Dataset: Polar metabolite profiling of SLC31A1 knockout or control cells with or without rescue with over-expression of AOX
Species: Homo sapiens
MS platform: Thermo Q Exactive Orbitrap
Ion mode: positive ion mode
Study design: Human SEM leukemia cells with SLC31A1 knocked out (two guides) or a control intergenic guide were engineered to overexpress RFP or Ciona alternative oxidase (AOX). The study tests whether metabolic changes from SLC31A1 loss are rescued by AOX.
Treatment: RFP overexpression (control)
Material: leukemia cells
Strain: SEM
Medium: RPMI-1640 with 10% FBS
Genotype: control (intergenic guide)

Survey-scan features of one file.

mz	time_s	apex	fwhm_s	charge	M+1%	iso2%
159.076	576	9.2e5	15	-	-	-
184.060	576	7.1e5	10	-	-	-
505.069	578	3.2e7	15	1	21	8
508.072	578	3.6e6	15	1	17	9
184.067	578	2.5e6	22	-	-	-
104.107	579	1.1e6	25	-	-	-
88.076	579	4.2e5	466	-	-	-
527.051	582	6.0e5	15	1	21	-
136.061	584	6.4e5	7	-	-	-
173.021	585	7.6e5	12	-	-	-
250.092	587	1.4e6	15	1	12	-
230.066	588	9.6e6	15	1	9	1
611.097	588	7.8e5	12	1	20	-
428.035	591	3.2e7	15	1	11	2
210.061	593	2.1e6	21	1	7	-
855.057	593	1.6e6	12	1	25	9
450.018	593	1.1e6	28	1	12	-
120.066	593	6.3e5	27	-	-	-
348.069	593	6.2e5	27	-	-	-
245.113	593	5.0e5	13	-	-	-
642.029	593	4.7e5	13	1	32	-
491.032	593	4.4e5	16	1	27	-
166.071	594	3.2e7	18	1	6	1
136.062	594	2.4e6	27	1	7	-
192.050	594	1.2e6	21	1	7	-
325.042	594	7.0e5	13	-	-	-
278.086	594	6.6e5	43	1	13	-
608.088	596	3.0e6	15	1	19	6
204.086	596	1.1e6	16	1	11	-
293.098	597	1.0e6	30	1	11	-
138.055	597	5.8e5	18	1	12	-
191.066	597	5.1e5	22	-	-	-
83.060	599	8.2e5	178	-	-	-
233.065	599	4.6e5	12	1	10	-
324.091	603	4.8e5	28	-	-	-
360.113	605	1.3e6	27	1	14	-
231.097	605	5.1e5	17	1	13	-
231.011	606	4.7e5	15	-	-	-
365.067	609	9.5e5	23	1	11	-
391.086	618	4.6e5	36	1	16	-
